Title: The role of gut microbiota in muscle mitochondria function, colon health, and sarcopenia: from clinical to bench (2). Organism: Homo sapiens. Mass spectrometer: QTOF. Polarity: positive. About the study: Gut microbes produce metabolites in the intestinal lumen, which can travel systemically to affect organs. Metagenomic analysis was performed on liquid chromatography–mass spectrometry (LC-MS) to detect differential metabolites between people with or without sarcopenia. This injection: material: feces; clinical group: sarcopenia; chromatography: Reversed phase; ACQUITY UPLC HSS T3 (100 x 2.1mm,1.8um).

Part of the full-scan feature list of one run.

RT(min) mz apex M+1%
8.57 94.0 4.7e2 -
8.57 303.3 4.5e2 -
8.57 482.4 2.5e2 -
8.57 347.2 3.4e2 -
8.57 159.0 3.1e2 -
8.57 455.3 2.7e2 -
8.58 411.3 6.2e2 -
8.58 219.1 5.1e2 -
8.58 81.1 3.0e2 -
8.59 325.2 6.0e2 -
8.59 449.2 5.5e2 -
8.59 233.2 4.7e2 -
8.60 526.4 2.5e2 -
8.62 81.0 3.3e2 -
8.63 529.9 5.3e2 -
8.64 245.2 1.0e3 -
8.64 333.2 4.4e2 -
8.64 445.3 3.0e2 -
8.65 547.4 2.6e2 -
8.66 501.3 2.8e2 -
8.66 307.2 5.3e2 -
8.67 315.2 6.1e2 -
8.67 595.3 5.8e2 -
8.67 219.1 5.1e2 -
8.67 379.3 3.3e2 -
8.68 907.6 1.7e3 40
8.68 492.2 6.4e2 -
8.68 313.3 5.7e2 -
8.68 1015.5 4.6e2 -
8.68 929.6 4.1e2 -
8.68 436.3 3.7e2 -
8.70 465.3 5.6e2 -
8.70 460.3 4.5e2 -
8.71 359.3 1.9e3 26
8.71 377.3 1.8e3 24
8.71 281.2 6.1e2 -
8.71 498.3 5.4e2 -
8.71 299.2 1.8e3 -
8.71 217.2 6.3e2 -
8.72 309.2 3.5e2 -
8.72 320.2 2.8e2 -
8.72 298.2 2.6e2 -
8.73 761.6 8.0e2 44
8.73 739.6 4.1e2 -
8.73 81.0 3.2e2 -
8.74 330.2 7.7e2 -
8.74 395.3 3.9e2 -
8.74 291.2 3.3e2 -
8.75 321.2 5.0e2 -
8.76 267.2 7.2e2 -
8.76 307.2 3.9e2 -
8.76 507.2 3.9e2 -
8.76 506.4 3.8e2 -
8.76 229.1 3.2e2 -
8.76 450.3 8.8e2 -
8.76 517.3 5.7e2 -
8.76 81.1 5.1e2 -
8.76 95.1 5.0e2 -
8.76 135.1 3.7e2 -
8.77 249.2 1.1e3 -
8.77 425.2 9.0e2 -
8.77 431.2 7.3e2 -
8.77 472.3 3.3e2 -
8.79 257.0 5.4e2 -
8.81 381.3 4.5e2 -
8.81 295.2 2.9e2 -
8.81 600.4 7.6e2 46
8.82 379.3 4.8e2 -
8.83 303.3 1.8e3 -
8.85 428.3 2.3e3 34
8.85 362.2 6.2e2 -
8.85 388.2 5.7e2 -
8.86 449.2 3.6e2 -
8.86 377.3 1.1e3 -
8.86 467.2 7.5e2 -
8.86 671.5 6.9e2 -
8.86 233.2 5.2e2 -
8.86 299.2 4.7e2 -
8.86 501.4 4.1e2 -
8.86 375.3 3.8e2 -
8.86 351.2 2.9e2 -
8.87 449.4 9.2e2 -
8.87 251.2 5.2e2 -
8.87 462.3 4.6e2 -
8.87 503.3 3.7e2 -
8.88 409.3 9.9e2 -
8.88 369.3 9.4e2 -
8.88 427.4 7.3e2 -
8.88 337.2 7.2e2 -
8.88 595.3 4.9e2 -
8.88 359.3 4.2e2 -
8.88 335.2 4.0e2 -
8.88 999.5 3.2e2 -
8.88 320.2 3.1e2 -
8.89 353.3 3.0e2 -
8.89 526.4 2.6e2 -
8.89 482.4 2.2e2 -
8.90 443.4 3.8e2 -
8.91 330.3 5.0e2 -
8.91 189.2 4.4e2 -
8.91 121.1 2.6e2 -
8.92 285.2 7.5e2 -
8.92 338.3 5.6e2 -
8.92 257.0 4.9e2 -
8.93 515.3 2.1e3 28
8.93 457.3 6.3e2 -
8.93 475.3 5.5e2 -
8.93 321.2 5.0e2 -
8.93 143.0 3.9e2 -
8.93 81.1 3.6e2 -
8.95 437.3 5.8e2 -
8.96 315.2 1.0e3 -
8.96 375.3 3.3e2 -
8.97 455.4 6.0e2 -
8.97 499.4 3.5e2 -
8.98 480.3 1.2e3 23
8.98 502.3 4.5e2 -
8.99 597.3 6.3e2 -
8.99 393.3 5.0e2 -
9.00 478.3 4.8e2 -
9.01 367.3 2.0e3 24
9.01 389.3 1.3e3 -
9.01 279.2 1.1e3 -
9.01 349.3 3.2e2 -
9.01 407.3 3.0e2 -
9.02 460.3 8.9e2 -
9.04 611.3 3.1e2 -
9.05 343.3 7.0e2 -
9.06 361.3 2.0e3 22
9.06 435.3 1.8e3 28
9.06 283.2 1.5e3 -
9.06 319.3 1.1e3 -
9.06 263.2 7.3e2 -
9.06 427.4 5.5e2 -
9.06 245.2 4.2e2 -
9.06 415.3 3.2e2 -
9.06 452.3 5.3e2 -
9.06 236.2 3.3e2 -
9.06 442.4 3.3e2 -
9.07 468.3 7.1e2 -
9.07 414.3 4.1e2 -
9.09 457.3 4.0e2 -
9.09 364.2 3.2e2 -
9.11 163.1 5.2e2 -
9.11 229.1 3.3e2 -
9.11 571.3 1.8e3 31
9.11 593.3 1.0e3 -
9.12 415.2 1.6e3 -
9.12 315.2 9.9e2 -
9.12 393.3 3.3e2 -
9.13 447.4 3.4e2 -
9.13 499.4 2.7e2 -
9.13 320.2 2.6e2 -
9.14 428.3 1.1e3 -
9.16 347.2 6.7e2 -
9.16 499.4 4.7e2 -
9.16 430.3 2.2e3 25
9.16 235.2 1.0e3 -
9.16 195.1 8.9e2 -
9.16 451.2 7.5e2 -
9.16 561.3 3.0e2 -
9.17 373.3 3.9e2 -
9.17 319.3 3.5e2 -
9.18 105.0 8.7e2 -
9.18 228.1 5.5e2 -
9.20 425.3 7.4e2 -
9.20 416.2 4.6e2 -
9.20 452.3 4.1e2 -
9.20 321.2 3.7e2 -
9.20 257.0 4.0e2 -
9.22 358.4 7.9e2 -
9.22 567.3 4.5e2 -
9.22 566.3 3.9e2 -
9.22 165.1 3.3e2 -
9.22 293.2 3.2e2 -
9.22 343.2 2.7e2 -
9.23 501.4 1.8e3 -
9.23 443.4 1.7e3 35
9.23 81.1 3.1e2 -
9.24 468.3 5.1e2 -
9.24 461.4 3.1e2 -
9.25 383.3 9.5e2 -
9.25 277.2 4.5e2 -
9.25 421.3 3.5e2 -
9.25 367.3 3.3e2 -
9.25 423.3 5.7e2 -
9.25 405.3 3.8e2 -
9.26 595.3 5.5e2 -
9.26 477.3 3.0e2 -
9.27 359.3 5.9e2 -
9.27 575.4 4.4e2 -
9.27 531.4 4.0e2 -
9.27 547.4 3.7e2 -
9.27 351.2 2.7e2 -
9.28 549.4 3.0e2 -
9.29 481.3 8.9e2 -
9.29 529.3 4.4e2 -
9.29 449.3 4.1e2 -
9.29 465.3 3.6e2 -
9.30 356.2 7.7e2 -
9.30 420.3 3.6e2 -
9.30 95.1 3.5e2 -
9.30 573.3 3.5e2 -
9.32 486.3 1.6e3 31
9.34 295.2 1.1e3 -
9.34 433.2 5.8e2 -
9.34 453.3 5.5e2 -
9.35 526.4 2.6e2 -
9.35 510.4 1.9e3 26
9.35 532.3 5.7e2 -
9.35 427.3 4.3e2 -
9.38 497.3 6.5e2 -
9.38 207.2 3.2e2 -
9.39 130.2 4.6e2 -
9.40 313.3 4.6e2 -
9.40 445.3 4.3e2 -
9.40 295.3 5.2e2 -
9.41 366.2 7.8e2 -
9.41 411.2 3.0e2 -
9.42 81.1 2.8e2 -
9.43 389.3 6.2e2 -
9.44 318.3 1.6e3 -
9.44 289.3 7.5e2 -
9.44 349.3 6.6e2 -
9.44 367.3 5.3e2 -
9.45 307.3 5.4e2 -
9.45 398.3 3.4e2 -
9.45 209.2 3.3e2 -
9.46 411.3 6.6e2 -
9.46 397.2 3.9e2 -
9.47 223.2 6.2e2 -
9.49 314.3 3.3e2 -
9.50 105.0 9.0e2 -
9.50 108.0 6.4e2 -
9.51 207.2 3.2e2 -
9.52 501.4 5.6e2 -
9.53 443.4 5.4e2 -
9.54 281.2 3.9e2 -
9.55 411.4 1.7e3 28
9.55 482.4 3.0e2 -
9.56 301.1 9.6e2 -
9.56 487.4 8.8e2 -
9.56 421.3 4.8e2 -
9.56 445.3 3.7e2 -
9.56 420.3 3.2e2 -
9.56 570.5 3.1e2 -
9.57 961.6 1.1e3 -
9.57 309.2 5.1e2 -
9.58 441.3 1.4e3 27
9.58 386.3 1.3e3 -
9.58 149.0 6.5e2 -
9.58 81.0 4.8e2 -
9.59 597.3 6.8e2 -
9.60 351.2 5.6e2 -
9.60 81.1 3.0e2 -
9.60 570.9 2.7e2 -
9.61 311.3 1.1e3 -
9.61 499.4 4.8e2 -
9.61 452.3 4.5e2 -
9.61 159.0 3.4e2 -
9.62 149.1 4.2e2 -
9.63 351.3 9.9e2 -
9.63 369.3 6.3e2 -
9.66 252.2 4.6e2 -
9.68 295.2 2.7e2 -
9.69 481.3 4.0e2 -
9.70 441.3 3.0e2 -
9.70 223.2 2.7e2 -
9.71 437.3 3.4e2 -
9.72 531.4 8.9e2 34
9.72 577.4 5.7e2 -
9.72 517.3 3.9e2 -
9.73 505.3 1.1e3 -
9.73 523.3 1.0e3 -
9.73 573.4 3.4e2 -
9.74 897.5 1.5e3 55
9.74 483.3 8.6e2 -
9.74 455.3 4.4e2 -
9.74 501.3 4.3e2 -
9.74 443.3 3.9e2 -
9.74 560.4 3.7e2 -
9.74 559.4 3.7e2 -
9.74 425.3 3.6e2 -
9.74 533.4 3.4e2 -
9.74 538.4 2.6e2 -
9.74 433.3 2.2e3 27
9.74 415.3 1.5e3 -
9.74 775.6 1.1e3 57
9.74 521.2 7.2e2 -
9.74 857.5 6.1e2 -
9.74 341.3 4.3e2 -
9.74 547.4 3.5e2 -
9.74 639.4 3.5e2 -
9.76 529.3 5.2e2 -
9.76 515.3 5.0e2 -
9.76 549.4 4.2e2 -
9.76 603.4 3.1e2 -
9.77 557.4 6.4e2 -
9.77 575.4 6.0e2 -
9.77 541.3 5.1e2 -
9.77 555.4 3.0e2 -
9.78 551.3 1.6e3 -
9.78 503.3 9.5e2 33
9.79 335.3 4.2e2 -
9.79 487.3 1.4e3 40
9.79 353.3 5.0e2 -
9.79 418.3 3.8e2 -
9.80 87.0 1.4e3 -
9.81 401.3 3.6e2 -
9.81 441.3 3.1e2 -
9.81 207.2 2.5e2 -
9.82 411.4 9.5e2 -
9.82 487.4 6.4e2 -
9.82 228.1 3.2e2 -
9.83 149.1 4.2e2 -
9.83 320.3 3.7e2 -
9.84 345.2 1.1e3 -
9.84 349.3 8.8e2 -
9.84 1070.5 6.6e2 64
9.84 283.3 1.4e3 -
9.84 305.2 2.8e2 -
9.85 321.3 6.6e2 -
9.85 481.3 3.9e2 -
9.86 414.3 1.6e3 -
9.86 319.3 1.3e3 -
9.87 339.3 1.7e3 -
9.87 361.3 1.1e3 -
9.87 351.2 9.6e2 -
9.88 429.4 5.3e2 -
9.89 427.4 6.7e2 -
9.89 350.3 3.1e2 -
9.89 461.3 5.9e2 -
9.89 445.3 4.1e2 -
9.89 485.4 3.0e2 -
9.90 443.4 3.1e2 -
9.90 533.4 2.6e2 -
9.91 471.3 4.6e2 -
9.91 501.3 4.2e2 -
9.91 81.0 4.0e2 -
9.91 567.3 3.8e2 -
9.91 502.4 3.3e2 -
9.92 457.3 1.3e3 24
9.92 251.2 7.8e2 -
9.92 417.3 5.5e2 -
9.92 233.2 4.5e2 -
9.92 482.4 3.2e2 -
9.93 324.3 8.2e2 -
9.93 485.3 6.5e2 -
9.93 95.1 5.4e2 -
9.93 81.1 4.5e2 -
9.93 94.0 4.2e2 -
9.93 335.3 4.2e2 -
9.93 529.3 3.6e2 -
9.94 375.3 3.2e2 -
9.97 478.3 5.8e2 -
9.98 732.5 3.1e2 -
9.98 500.3 2.9e2 -
9.99 185.1 2.2e3 -
9.99 569.3 1.6e3 37
9.99 688.5 4.8e2 -
9.99 427.2 4.5e2 -
9.99 297.2 3.8e2 -
9.99 310.3 2.9e2 -
9.99 108.0 5.3e2 -
10.00 105.0 5.2e2 -
10.01 283.3 5.5e2 -
10.01 163.1 5.0e2 -
10.01 305.2 4.4e2 -
10.02 644.5 9.3e2 35
10.02 207.2 3.6e2 -
10.02 433.3 3.5e2 -
10.04 557.4 2.8e2 -
10.04 370.2 5.4e2 -
10.05 600.5 1.3e3 37
10.06 441.3 6.6e2 -
10.06 297.3 6.4e2 -
10.06 482.4 3.5e2 -
10.08 568.3 7.0e2 -
10.08 557.4 5.7e2 -
10.08 363.3 4.7e2 -
10.09 281.2 9.3e2 -
10.09 359.3 6.1e2 -
10.09 455.3 1.8e3 31
10.09 337.3 1.0e3 -
10.09 319.3 9.8e2 -
10.09 343.2 8.9e2 -
10.09 299.3 8.1e2 -
10.10 556.4 1.8e3 -
10.10 561.4 5.5e2 -
10.11 517.4 6.9e2 -
10.11 702.5 6.2e2 -
10.11 329.2 2.9e2 -
10.12 512.4 2.1e3 31
10.12 406.2 5.3e2 -
10.12 307.2 3.6e2 -
10.14 658.5 1.1e3 -
10.14 373.2 8.1e2 -
10.14 486.3 7.0e2 -
10.14 663.4 3.4e2 -
10.15 614.4 1.5e3 33
